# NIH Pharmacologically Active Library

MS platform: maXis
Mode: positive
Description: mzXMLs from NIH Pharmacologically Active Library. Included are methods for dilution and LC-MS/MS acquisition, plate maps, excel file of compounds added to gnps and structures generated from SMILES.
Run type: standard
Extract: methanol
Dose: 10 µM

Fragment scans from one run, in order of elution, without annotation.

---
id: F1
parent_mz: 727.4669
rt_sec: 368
Mz: [126.070, 127.027, 128.041, 155.066, 171.069, 183.100, 214.121, 216.976, 242.953, 301.162, 306.138, 319.112, 343.224, 375.201, 387.220, 412.987, 465.558, 527.069, 534.369, 683.422, 723.415, 727.460]
i: [10, 9, 9, 9, 8, 10, 9, 11, 10, 12, 9, 9, 9, 10, 9, 8, 8, 9, 10, 8, 8, 100]

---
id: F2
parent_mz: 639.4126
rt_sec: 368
Mz: [111.040, 123.089, 154.980, 170.011, 170.086, 183.100, 189.051, 215.119, 229.163, 259.120, 301.137, 361.191, 386.167, 393.042, 461.273, 464.138, 513.250, 545.013, 553.295, 554.314, 567.324, 639.404]
i: [11, 6, 6, 5, 5, 5, 5, 6, 5, 7, 7, 8, 6, 6, 5, 6, 10, 5, 11, 8, 7, 100]

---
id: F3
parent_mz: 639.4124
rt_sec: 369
Mz: [127.035, 155.068, 170.091, 186.094, 199.089, 229.172, 243.164, 276.014, 301.161, 306.138, 361.201, 362.203, 441.234, 469.000, 473.706, 550.935, 553.290, 586.183, 598.652, 601.085, 601.246, 639.406]
i: [3, 8, 4, 4, 5, 4, 3, 3, 4, 4, 4, 4, 3, 3, 3, 4, 7, 3, 4, 3, 3, 100]

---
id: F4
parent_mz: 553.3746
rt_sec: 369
Mz: [115.974, 139.072, 142.054, 193.062, 202.081, 232.086, 253.011, 258.181, 275.201, 287.145, 292.690, 342.929, 383.941, 417.082, 463.443, 465.250, 466.273, 481.269, 507.286, 550.285, 550.781, 551.351]
i: [13, 17, 28, 14, 14, 13, 15, 18, 12, 14, 12, 14, 13, 14, 17, 12, 13, 13, 12, 15, 16, 100]

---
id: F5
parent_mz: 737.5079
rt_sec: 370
Mz: [126.955, 133.979, 215.092, 216.982, 269.833, 271.149, 281.103, 291.112, 381.107, 381.364, 415.040, 461.201, 479.886, 484.361, 537.389, 537.442, 538.402, 541.913, 543.142, 600.836, 664.147, 724.267]
i: [51, 52, 68, 100, 48, 51, 52, 57, 45, 48, 45, 66, 52, 45, 48, 48, 52, 61, 58, 57, 52, 48]

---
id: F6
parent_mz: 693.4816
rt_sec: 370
Mz: [144.966, 174.933, 265.963, 301.147, 311.141, 327.893, 340.883, 356.901, 385.194, 415.203, 419.172, 431.443, 444.031, 498.720, 526.266, 606.734, 607.362, 642.052, 646.452, 691.323, 691.595, 693.474]
i: [5, 5, 5, 6, 5, 5, 7, 5, 6, 5, 5, 5, 4, 5, 5, 5, 6, 5, 5, 5, 5, 100]

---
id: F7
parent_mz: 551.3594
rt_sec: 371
Mz: [47.944, 128.063, 139.067, 142.054, 156.070, 170.089, 171.058, 184.090, 215.104, 233.109, 243.121, 254.962, 272.070, 288.980, 337.181, 376.895, 404.152, 419.248, 465.258, 493.281, 501.247, 551.354]
i: [5, 5, 5, 7, 6, 7, 10, 5, 5, 6, 4, 5, 4, 5, 4, 5, 5, 5, 9, 5, 5, 100]

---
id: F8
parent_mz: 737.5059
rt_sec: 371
Mz: [162.975, 219.175, 224.073, 259.940, 303.095, 312.210, 313.149, 330.816, 335.178, 357.153, 378.888, 385.171, 406.220, 419.146, 440.908, 481.754, 531.754, 538.379, 539.410, 544.075, 552.178, 737.501]
i: [22, 30, 20, 18, 16, 24, 27, 16, 19, 20, 16, 22, 16, 17, 29, 19, 22, 19, 22, 16, 18, 100]

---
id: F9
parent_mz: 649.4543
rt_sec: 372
Mz: [133.979, 202.993, 204.177, 220.997, 234.997, 258.889, 302.070, 332.018, 346.158, 439.125, 456.915, 458.836, 493.833, 507.864, 535.138, 537.359, 537.405, 538.402, 561.001, 569.120, 587.166, 649.449]
i: [4, 4, 4, 4, 6, 4, 5, 6, 4, 5, 6, 5, 4, 6, 5, 4, 4, 4, 5, 6, 5, 100]

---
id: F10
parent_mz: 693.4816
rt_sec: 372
Mz: [180.171, 182.099, 220.935, 221.006, 225.150, 252.998, 317.153, 327.076, 376.242, 404.180, 450.834, 494.763, 507.111, 538.379, 543.388, 556.752, 617.333, 636.421, 661.728, 673.551, 690.841, 691.448]
i: [56, 86, 82, 68, 72, 100, 66, 82, 88, 82, 78, 56, 64, 64, 100, 78, 90, 64, 64, 66, 56, 60]

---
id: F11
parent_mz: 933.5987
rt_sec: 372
Mz: [72.048, 216.932, 220.949, 232.975, 241.120, 311.707, 312.934, 403.177, 419.183, 420.143, 421.172, 428.735, 450.712, 467.690, 503.339, 515.265, 537.391, 538.395, 539.394, 685.463, 746.226, 781.362]
i: [4, 4, 4, 4, 4, 4, 4, 7, 17, 4, 4, 4, 4, 5, 4, 4, 100, 21, 13, 5, 4, 4]

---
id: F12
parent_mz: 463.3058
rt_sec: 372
Mz: [144.080, 146.858, 150.955, 186.082, 187.091, 212.845, 215.078, 232.074, 236.843, 244.137, 289.108, 303.115, 309.283, 316.880, 329.040, 332.008, 363.280, 377.198, 417.241, 433.260, 461.132, 463.301]
i: [16, 16, 20, 22, 23, 19, 22, 22, 22, 17, 16, 16, 19, 17, 21, 19, 25, 20, 18, 23, 22, 100]

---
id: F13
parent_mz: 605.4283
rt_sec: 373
Mz: [160.938, 222.778, 232.999, 239.020, 267.018, 270.919, 279.108, 299.150, 311.868, 353.248, 376.088, 403.216, 440.389, 511.175, 523.256, 527.627, 534.866, 535.133, 537.393, 567.440, 575.576, 605.419]
i: [4, 4, 4, 4, 4, 4, 5, 4, 4, 4, 3, 5, 5, 5, 4, 3, 3, 4, 7, 4, 5, 100]

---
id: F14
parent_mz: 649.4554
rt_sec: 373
Mz: [128.988, 147.121, 185.101, 199.053, 216.985, 229.127, 233.197, 236.999, 257.938, 258.015, 357.149, 374.168, 384.097, 386.159, 400.141, 403.172, 411.108, 537.395, 538.397, 608.338, 623.537, 649.446]
i: [23, 19, 20, 27, 18, 18, 20, 19, 22, 17, 17, 19, 18, 27, 21, 16, 19, 24, 25, 17, 16, 100]

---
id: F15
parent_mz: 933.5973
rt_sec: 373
Mz: [128.949, 154.022, 217.123, 305.142, 310.899, 333.089, 341.257, 352.152, 419.179, 420.184, 421.177, 425.025, 435.819, 535.561, 536.048, 537.021, 537.389, 538.392, 539.380, 539.422, 623.273, 742.956]
i: [13, 12, 12, 11, 11, 10, 9, 12, 59, 20, 10, 9, 13, 11, 9, 12, 100, 24, 33, 15, 10, 9]

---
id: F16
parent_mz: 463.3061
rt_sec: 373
Mz: [110.988, 111.038, 141.053, 148.119, 154.893, 199.090, 214.133, 216.988, 226.109, 243.114, 330.790, 331.366, 338.154, 365.156, 377.187, 378.190, 406.235, 425.218, 429.209, 430.030, 454.730, 463.303]
i: [14, 16, 17, 16, 13, 14, 15, 12, 10, 12, 14, 13, 12, 13, 25, 10, 11, 14, 11, 11, 14, 100]

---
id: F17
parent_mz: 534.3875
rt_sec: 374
Mz: [126.950, 143.019, 144.016, 144.966, 182.981, 197.999, 216.978, 235.061, 238.986, 243.167, 316.182, 349.193, 369.208, 370.221, 385.178, 395.012, 403.193, 404.180, 424.751, 431.438, 483.095, 483.371]
i: [37, 98, 100, 43, 44, 41, 38, 48, 38, 48, 38, 40, 38, 36, 84, 44, 47, 42, 44, 44, 42, 36]

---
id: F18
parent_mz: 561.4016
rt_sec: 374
Mz: [144.958, 197.012, 209.945, 222.081, 236.158, 255.165, 294.972, 298.081, 317.227, 324.077, 335.892, 341.334, 375.000, 395.065, 398.324, 403.176, 417.875, 467.699, 505.060, 516.019, 539.548, 561.396]
i: [3, 3, 3, 5, 4, 4, 4, 3, 3, 3, 3, 3, 4, 3, 4, 3, 3, 3, 3, 3, 3, 100]

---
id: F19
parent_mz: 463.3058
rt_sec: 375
Mz: [126.059, 127.040, 159.115, 164.112, 171.066, 186.084, 198.147, 199.138, 218.077, 220.929, 238.042, 244.115, 249.012, 250.976, 273.280, 316.083, 337.157, 338.166, 344.815, 359.160, 392.100, 463.301]
i: [9, 7, 8, 7, 8, 11, 8, 7, 8, 7, 9, 8, 9, 8, 9, 8, 7, 8, 8, 7, 11, 100]

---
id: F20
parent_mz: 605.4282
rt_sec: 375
Mz: [160.068, 190.963, 219.016, 226.942, 245.070, 260.958, 265.768, 330.113, 349.071, 372.822, 385.174, 390.702, 391.056, 405.454, 444.169, 446.791, 537.385, 538.392, 539.408, 586.554, 588.464, 605.422]
i: [12, 12, 13, 12, 11, 12, 11, 11, 12, 12, 13, 11, 10, 16, 10, 10, 29, 20, 13, 12, 10, 100]

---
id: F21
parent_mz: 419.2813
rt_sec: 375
Mz: [63.045, 127.035, 142.069, 146.882, 156.062, 213.126, 225.989, 230.122, 240.885, 264.954, 276.961, 277.140, 279.910, 293.130, 295.020, 310.148, 322.892, 329.199, 347.184, 371.236, 408.936, 417.269]
i: [25, 45, 39, 61, 56, 61, 87, 74, 14, 64, 59, 43, 20, 100, 80, 61, 46, 43, 55, 61, 54, 41]

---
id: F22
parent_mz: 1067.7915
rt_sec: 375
Mz: [133.977, 313.184, 354.884, 435.828, 487.177, 508.860, 537.400, 538.391, 551.424, 553.217, 553.364, 554.389, 554.777, 555.369, 556.367, 556.419, 658.128, 685.427, 724.738, 814.674, 827.604, 878.080]
i: [19, 28, 15, 14, 16, 14, 47, 15, 23, 14, 100, 61, 12, 40, 12, 12, 21, 19, 12, 15, 15, 13]

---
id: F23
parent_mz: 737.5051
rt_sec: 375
Mz: [133.068, 162.913, 223.138, 224.090, 231.105, 231.971, 351.156, 357.149, 371.152, 385.169, 386.187, 403.912, 409.153, 455.903, 471.188, 492.799, 515.233, 537.383, 538.372, 560.699, 696.450, 737.497]
i: [12, 12, 14, 10, 14, 15, 10, 11, 14, 15, 11, 11, 11, 12, 11, 11, 13, 12, 14, 13, 13, 100]

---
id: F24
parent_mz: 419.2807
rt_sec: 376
Mz: [105.953, 130.955, 144.961, 171.056, 178.989, 213.057, 218.048, 220.131, 226.870, 260.139, 264.783, 292.326, 293.129, 299.130, 299.171, 313.194, 323.870, 332.175, 337.203, 358.908, 389.154, 419.277]
i: [9, 8, 10, 10, 8, 8, 8, 9, 9, 8, 9, 10, 10, 10, 9, 10, 10, 9, 12, 9, 9, 100]

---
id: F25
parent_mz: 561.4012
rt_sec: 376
Mz: [132.979, 224.067, 225.144, 244.759, 248.859, 288.919, 301.051, 306.242, 318.793, 340.251, 366.131, 390.808, 393.208, 394.211, 421.995, 458.180, 468.694, 483.757, 492.225, 525.212, 541.919, 561.394]
i: [13, 6, 7, 9, 9, 9, 10, 10, 10, 8, 7, 10, 9, 7, 7, 8, 11, 7, 7, 10, 8, 100]

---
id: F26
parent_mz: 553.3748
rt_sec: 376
Mz: [115.964, 133.082, 178.231, 198.978, 230.120, 235.965, 257.804, 265.045, 283.253, 314.172, 315.164, 364.267, 386.191, 393.852, 410.923, 422.216, 460.795, 501.163, 504.573, 550.846, 551.358, 553.367]
i: [17, 25, 23, 26, 22, 22, 21, 27, 16, 23, 20, 27, 27, 26, 18, 25, 19, 20, 31, 25, 100, 24]

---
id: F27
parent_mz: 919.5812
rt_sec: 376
Mz: [233.118, 255.098, 291.044, 337.174, 345.962, 405.169, 406.176, 429.969, 454.909, 506.144, 537.397, 538.393, 539.397, 541.641, 545.362, 565.970, 677.976, 789.989, 790.312, 794.935, 845.461, 901.520]
i: [17, 19, 17, 15, 16, 100, 15, 19, 15, 17, 90, 27, 29, 17, 19, 34, 55, 38, 18, 19, 20, 16]

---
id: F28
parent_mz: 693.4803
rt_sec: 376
Mz: [183.024, 318.952, 331.138, 331.240, 359.044, 360.203, 371.893, 372.158, 385.179, 403.193, 449.268, 481.130, 522.815, 525.276, 529.820, 537.399, 563.527, 577.360, 594.331, 619.340, 655.757, 693.475]
i: [9, 9, 8, 8, 13, 9, 8, 9, 8, 9, 8, 9, 8, 8, 10, 9, 9, 9, 8, 8, 8, 100]

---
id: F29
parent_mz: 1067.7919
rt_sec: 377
Mz: [263.201, 298.088, 313.173, 314.189, 357.236, 369.211, 381.173, 385.839, 389.275, 443.830, 506.009, 537.396, 551.404, 552.408, 553.297, 553.348, 553.389, 554.364, 555.373, 555.443, 588.175, 698.369]
i: [19, 22, 46, 26, 21, 19, 21, 21, 17, 20, 20, 37, 32, 20, 20, 82, 100, 28, 33, 22, 18, 19]

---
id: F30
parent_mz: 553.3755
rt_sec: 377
Mz: [171.989, 248.921, 277.176, 279.042, 287.915, 293.255, 297.168, 313.182, 328.907, 333.115, 340.115, 355.155, 385.202, 403.061, 455.015, 516.413, 550.351, 550.659, 551.353, 551.416, 551.458, 553.378]
i: [16, 25, 15, 30, 22, 26, 21, 31, 25, 21, 22, 27, 18, 22, 23, 20, 21, 28, 100, 25, 29, 32]

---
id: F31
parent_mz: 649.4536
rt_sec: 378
Mz: [81.067, 133.073, 160.976, 212.909, 213.092, 234.992, 238.049, 238.879, 253.005, 298.985, 305.077, 350.284, 372.177, 439.163, 537.415, 540.395, 546.939, 557.960, 581.153, 645.021, 647.399, 649.449]
i: [14, 10, 11, 8, 11, 10, 9, 12, 13, 9, 9, 8, 10, 8, 12, 13, 8, 9, 9, 10, 9, 100]

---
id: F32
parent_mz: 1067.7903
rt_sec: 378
Mz: [238.793, 291.911, 313.182, 314.189, 315.190, 325.972, 335.229, 350.258, 449.361, 454.302, 497.876, 517.115, 537.399, 540.511, 546.352, 551.416, 552.417, 553.278, 553.371, 554.363, 555.367, 854.397]
i: [23, 22, 76, 20, 17, 26, 19, 23, 18, 22, 28, 22, 42, 23, 21, 19, 22, 19, 100, 42, 24, 22]

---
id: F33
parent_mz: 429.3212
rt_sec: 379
Mz: [53.051, 106.976, 115.012, 144.962, 162.957, 188.089, 199.056, 202.087, 209.124, 226.130, 229.019, 233.854, 261.135, 277.133, 320.141, 330.722, 355.160, 357.123, 359.221, 383.185, 401.875, 429.317]
i: [8, 9, 8, 7, 8, 9, 7, 7, 7, 7, 8, 7, 8, 7, 10, 7, 9, 8, 7, 8, 9, 100]

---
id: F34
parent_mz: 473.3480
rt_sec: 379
Mz: [112.110, 164.996, 201.126, 217.050, 261.135, 274.934, 304.215, 308.168, 315.135, 329.131, 336.224, 343.821, 347.422, 350.169, 351.167, 370.141, 384.823, 405.218, 431.183, 439.226, 471.274, 473.345]
i: [13, 13, 10, 8, 12, 8, 9, 9, 13, 13, 10, 8, 11, 16, 10, 10, 12, 11, 9, 13, 11, 100]

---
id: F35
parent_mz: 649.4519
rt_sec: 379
Mz: [58.031, 163.832, 185.077, 320.750, 327.105, 349.659, 356.916, 386.171, 405.177, 433.210, 478.466, 481.282, 487.524, 537.392, 538.383, 538.401, 555.462, 586.183, 586.877, 636.305, 647.451, 649.449]
i: [28, 30, 36, 24, 24, 32, 28, 35, 27, 23, 28, 25, 31, 26, 32, 24, 27, 40, 30, 38, 24, 100]

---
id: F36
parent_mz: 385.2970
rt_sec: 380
Mz: [114.952, 125.100, 133.061, 144.980, 151.994, 153.036, 158.095, 204.084, 207.183, 211.911, 217.141, 217.983, 221.865, 224.780, 225.831, 243.161, 246.219, 300.926, 305.240, 309.214, 317.139, 327.159]
i: [54, 59, 65, 76, 62, 100, 73, 59, 86, 68, 62, 71, 57, 98, 56, 68, 59, 63, 62, 70, 59, 57]

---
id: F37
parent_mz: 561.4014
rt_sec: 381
Mz: [84.054, 128.009, 143.017, 233.197, 266.863, 279.927, 280.793, 287.146, 289.688, 292.884, 313.823, 326.134, 329.135, 332.229, 361.943, 367.206, 403.197, 458.329, 468.221, 522.979, 539.947, 561.396]
i: [6, 9, 10, 8, 6, 6, 6, 7, 9, 7, 7, 9, 6, 6, 6, 6, 8, 6, 7, 7, 6, 100]

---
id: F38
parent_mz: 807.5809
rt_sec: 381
Mz: [155.958, 199.152, 260.162, 301.147, 313.164, 333.021, 375.768, 378.853, 385.167, 387.918, 434.799, 483.263, 495.968, 508.847, 516.160, 537.386, 538.400, 539.175, 556.110, 633.974, 768.504, 804.578]
i: [22, 18, 16, 19, 18, 17, 20, 19, 35, 19, 18, 17, 19, 20, 20, 100, 73, 18, 23, 25, 18, 17]

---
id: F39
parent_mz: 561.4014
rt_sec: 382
Mz: [134.967, 157.093, 206.965, 222.149, 232.104, 234.948, 242.891, 265.158, 288.912, 311.855, 319.888, 367.748, 384.983, 393.197, 399.115, 402.095, 414.996, 444.279, 451.778, 469.285, 485.435, 561.394]
i: [9, 6, 7, 6, 7, 11, 7, 8, 7, 7, 10, 9, 6, 6, 9, 8, 6, 7, 7, 7, 9, 100]

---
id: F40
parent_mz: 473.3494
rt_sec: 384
Mz: [88.049, 113.960, 139.029, 142.948, 150.095, 169.124, 169.871, 176.072, 198.975, 222.856, 246.268, 275.155, 283.132, 302.828, 316.143, 351.884, 357.213, 365.879, 370.362, 381.927, 385.260, 405.145]
i: [66, 82, 70, 91, 84, 84, 71, 77, 100, 91, 66, 63, 57, 88, 66, 70, 63, 55, 70, 57, 77, 66]

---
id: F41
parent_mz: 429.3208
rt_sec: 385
Mz: [135.043, 149.044, 154.999, 160.111, 183.102, 196.001, 198.136, 201.159, 230.992, 271.178, 294.138, 300.329, 337.170, 354.183, 360.886, 380.109, 391.237, 392.166, 399.711, 411.059, 411.879, 429.317]
i: [9, 10, 9, 9, 8, 9, 8, 9, 11, 8, 9, 10, 11, 8, 11, 8, 9, 8, 8, 9, 9, 100]

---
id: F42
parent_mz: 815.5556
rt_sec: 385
Mz: [154.967, 162.015, 198.139, 303.153, 318.941, 331.159, 341.886, 352.104, 369.233, 372.157, 385.170, 403.088, 470.406, 486.900, 537.389, 537.448, 538.400, 539.410, 543.443, 589.323, 663.182, 720.356]
i: [24, 20, 22, 14, 14, 23, 17, 19, 22, 16, 19, 14, 20, 22, 100, 27, 46, 24, 20, 19, 16, 18]

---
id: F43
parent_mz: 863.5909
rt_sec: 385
Mz: [90.974, 215.092, 265.187, 289.196, 300.788, 342.258, 349.174, 350.184, 351.182, 386.167, 388.961, 389.169, 403.184, 445.197, 446.790, 458.260, 459.151, 487.120, 501.381, 537.391, 538.398, 671.408]
i: [15, 14, 16, 15, 14, 13, 100, 54, 29, 19, 16, 14, 15, 17, 13, 15, 18, 12, 17, 95, 63, 15]

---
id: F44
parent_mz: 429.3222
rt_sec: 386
Mz: [133.103, 136.916, 145.067, 146.815, 148.112, 161.080, 162.975, 169.076, 186.104, 197.999, 215.122, 217.889, 228.947, 234.031, 239.159, 299.185, 305.077, 318.068, 401.425, 411.339, 427.377, 429.316]
i: [8, 10, 11, 7, 7, 7, 10, 11, 9, 11, 8, 6, 9, 11, 8, 6, 7, 8, 8, 9, 10, 100]

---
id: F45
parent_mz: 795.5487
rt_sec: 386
Mz: [200.024, 225.147, 313.033, 328.106, 350.269, 374.122, 403.193, 404.045, 404.181, 425.847, 427.208, 450.265, 451.302, 534.887, 535.401, 536.258, 537.390, 542.883, 543.375, 731.372, 732.411, 795.542]
i: [15, 18, 14, 15, 22, 17, 14, 18, 16, 15, 16, 15, 21, 18, 43, 15, 35, 15, 18, 26, 21, 100]

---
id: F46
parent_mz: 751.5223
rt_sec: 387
Mz: [269.101, 327.126, 404.190, 410.153, 434.259, 443.147, 464.232, 533.055, 537.378, 537.466, 553.386, 553.765, 569.310, 573.817, 582.181, 689.707, 709.376, 710.434, 729.097, 749.335, 749.842, 751.517]
i: [4, 5, 6, 5, 5, 4, 6, 5, 9, 7, 5, 5, 4, 5, 5, 5, 4, 5, 5, 5, 6, 100]

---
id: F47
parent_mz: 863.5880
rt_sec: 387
Mz: [121.095, 156.949, 208.955, 214.903, 315.178, 347.815, 349.174, 350.139, 350.180, 368.145, 453.196, 537.392, 538.394, 539.400, 575.052, 577.207, 596.774, 600.368, 666.185, 672.684, 714.413, 763.441]
i: [11, 12, 16, 16, 11, 12, 11, 11, 11, 10, 10, 100, 39, 15, 11, 11, 13, 11, 12, 12, 12, 13]

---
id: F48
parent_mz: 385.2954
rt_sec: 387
Mz: [81.060, 111.114, 120.965, 144.959, 178.061, 180.981, 186.909, 198.978, 203.010, 211.147, 217.012, 229.082, 244.162, 254.184, 283.136, 286.027, 287.230, 293.150, 309.205, 330.211, 382.227, 385.297]
i: [16, 27, 15, 27, 18, 17, 14, 24, 19, 15, 19, 19, 19, 18, 14, 22, 13, 16, 24, 14, 24, 100]

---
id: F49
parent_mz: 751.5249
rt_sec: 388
Mz: [139.112, 160.938, 226.954, 236.167, 263.095, 321.303, 328.113, 333.111, 355.151, 369.880, 372.154, 409.154, 521.246, 537.390, 538.383, 538.892, 548.830, 569.292, 581.676, 712.370, 742.778, 749.443]
i: [59, 62, 90, 65, 72, 49, 51, 89, 49, 63, 66, 56, 51, 100, 97, 52, 56, 55, 61, 87, 69, 55]

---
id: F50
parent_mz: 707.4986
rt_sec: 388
Mz: [128.950, 180.946, 204.118, 220.923, 234.991, 251.891, 255.903, 298.212, 307.735, 358.833, 379.144, 386.173, 405.214, 421.239, 445.219, 510.289, 532.847, 541.159, 573.349, 605.734, 609.222, 707.489]
i: [5, 5, 5, 5, 5, 5, 5, 5, 5, 5, 5, 5, 5, 5, 5, 5, 5, 6, 5, 5, 5, 100]

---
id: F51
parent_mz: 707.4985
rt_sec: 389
Mz: [61.887, 107.040, 194.092, 195.078, 209.914, 211.150, 243.969, 250.964, 278.092, 369.196, 381.920, 409.222, 440.240, 511.189, 526.275, 537.401, 538.403, 618.706, 631.875, 647.870, 705.467, 707.489]
i: [4, 4, 4, 5, 3, 4, 4, 3, 3, 5, 4, 4, 5, 4, 4, 3, 4, 4, 5, 4, 3, 100]

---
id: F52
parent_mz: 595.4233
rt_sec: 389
Mz: [107.968, 171.929, 177.032, 234.998, 249.119, 253.844, 266.837, 307.170, 308.252, 309.144, 309.201, 310.205, 311.209, 313.206, 346.869, 385.165, 403.205, 412.745, 443.239, 537.396, 538.383, 593.380]
i: [5, 7, 6, 9, 5, 7, 5, 6, 5, 8, 100, 25, 18, 8, 6, 8, 6, 6, 5, 7, 6, 5]

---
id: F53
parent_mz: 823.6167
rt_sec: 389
Mz: [243.093, 252.248, 305.146, 310.201, 314.105, 341.842, 350.675, 385.163, 391.194, 403.181, 413.246, 435.388, 444.291, 534.383, 537.004, 537.389, 538.163, 538.392, 538.447, 539.396, 541.381, 660.567]
i: [7, 7, 7, 8, 8, 11, 8, 7, 7, 7, 6, 8, 7, 8, 6, 100, 11, 31, 8, 17, 7, 9]

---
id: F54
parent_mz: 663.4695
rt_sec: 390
Mz: [243.071, 271.126, 287.915, 303.175, 311.855, 328.081, 337.013, 371.371, 385.188, 389.173, 392.139, 394.769, 395.449, 481.252, 481.295, 482.270, 486.269, 511.239, 551.346, 582.392, 591.070, 663.463]
i: [3, 3, 3, 3, 3, 3, 3, 4, 3, 3, 3, 3, 3, 4, 4, 3, 3, 3, 3, 3, 3, 100]

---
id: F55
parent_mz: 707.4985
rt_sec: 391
Mz: [168.086, 218.960, 242.935, 244.849, 274.944, 314.150, 385.170, 389.793, 403.185, 460.829, 462.501, 519.452, 525.987, 537.341, 537.389, 538.398, 539.396, 542.544, 568.104, 633.286, 692.144, 696.765]
i: [65, 67, 73, 83, 58, 62, 67, 78, 60, 62, 55, 67, 65, 62, 83, 100, 72, 60, 65, 62, 68, 60]

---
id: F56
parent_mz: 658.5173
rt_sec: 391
Mz: [76.924, 132.076, 133.082, 164.973, 173.944, 182.943, 186.887, 198.972, 216.981, 219.001, 252.998, 279.164, 300.136, 332.142, 385.171, 456.796, 458.149, 470.104, 537.395, 571.844, 599.358, 600.362]
i: [61, 45, 46, 48, 54, 66, 45, 47, 100, 79, 47, 57, 51, 57, 72, 62, 61, 49, 47, 54, 92, 46]

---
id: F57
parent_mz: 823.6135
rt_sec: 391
Mz: [62.075, 161.942, 170.102, 243.928, 271.132, 307.162, 307.218, 309.199, 310.177, 385.178, 385.311, 417.216, 432.928, 437.237, 439.108, 512.693, 537.390, 538.391, 539.391, 540.381, 599.373, 609.310]
i: [18, 21, 21, 21, 18, 14, 15, 20, 14, 26, 22, 20, 15, 14, 14, 19, 100, 46, 37, 14, 17, 17]

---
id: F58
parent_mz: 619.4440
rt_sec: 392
Mz: [115.078, 155.088, 159.085, 168.934, 170.933, 216.986, 222.946, 240.955, 241.952, 242.951, 262.046, 315.046, 373.402, 385.170, 409.138, 437.241, 451.785, 554.499, 561.429, 577.319, 617.680, 619.436]
i: [2, 2, 2, 2, 5, 4, 2, 10, 2, 4, 2, 2, 2, 4, 2, 6, 2, 2, 2, 2, 2, 100]

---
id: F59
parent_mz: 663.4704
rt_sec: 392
Mz: [121.059, 156.134, 171.084, 178.098, 197.098, 203.029, 216.982, 319.727, 351.211, 360.806, 386.859, 387.164, 447.269, 454.165, 475.856, 487.062, 537.358, 551.332, 552.336, 617.992, 661.486, 663.463]
i: [6, 7, 7, 6, 5, 5, 6, 7, 5, 6, 5, 6, 8, 8, 6, 5, 5, 15, 6, 6, 5, 100]

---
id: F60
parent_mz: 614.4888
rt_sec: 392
Mz: [133.079, 134.948, 160.953, 166.923, 168.938, 169.153, 177.111, 219.968, 228.895, 234.990, 235.015, 240.956, 262.168, 277.096, 323.034, 329.083, 332.206, 347.154, 385.185, 409.145, 479.257, 577.333]
i: [80, 58, 76, 57, 99, 70, 77, 66, 61, 59, 82, 100, 59, 68, 73, 57, 59, 59, 59, 65, 57, 85]

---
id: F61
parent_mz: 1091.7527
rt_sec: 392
Mz: [89.006, 144.018, 240.960, 242.953, 243.963, 325.077, 409.146, 410.153, 411.143, 412.150, 480.264, 531.560, 538.401, 568.416, 574.769, 577.332, 578.330, 578.409, 579.335, 580.331, 581.336, 645.409]
i: [13, 11, 47, 20, 12, 15, 47, 15, 17, 13, 13, 11, 17, 12, 12, 100, 46, 15, 78, 42, 16, 13]

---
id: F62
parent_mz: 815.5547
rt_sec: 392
Mz: [133.031, 143.019, 162.028, 179.106, 226.950, 232.944, 241.921, 254.196, 298.139, 298.345, 302.142, 430.260, 448.381, 514.297, 537.388, 538.397, 539.386, 542.329, 551.845, 589.187, 616.340, 812.515]
i: [21, 17, 19, 20, 15, 17, 18, 22, 14, 19, 15, 14, 13, 19, 100, 41, 30, 13, 14, 13, 20, 13]

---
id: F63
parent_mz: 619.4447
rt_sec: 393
Mz: [134.117, 166.965, 170.109, 173.003, 186.948, 212.003, 216.844, 216.984, 222.945, 240.956, 242.955, 245.285, 329.112, 363.276, 365.190, 409.143, 411.140, 412.151, 518.042, 537.388, 577.333, 579.333]
i: [21, 23, 25, 27, 55, 26, 33, 32, 35, 100, 42, 24, 23, 26, 22, 32, 46, 25, 22, 63, 33, 30]
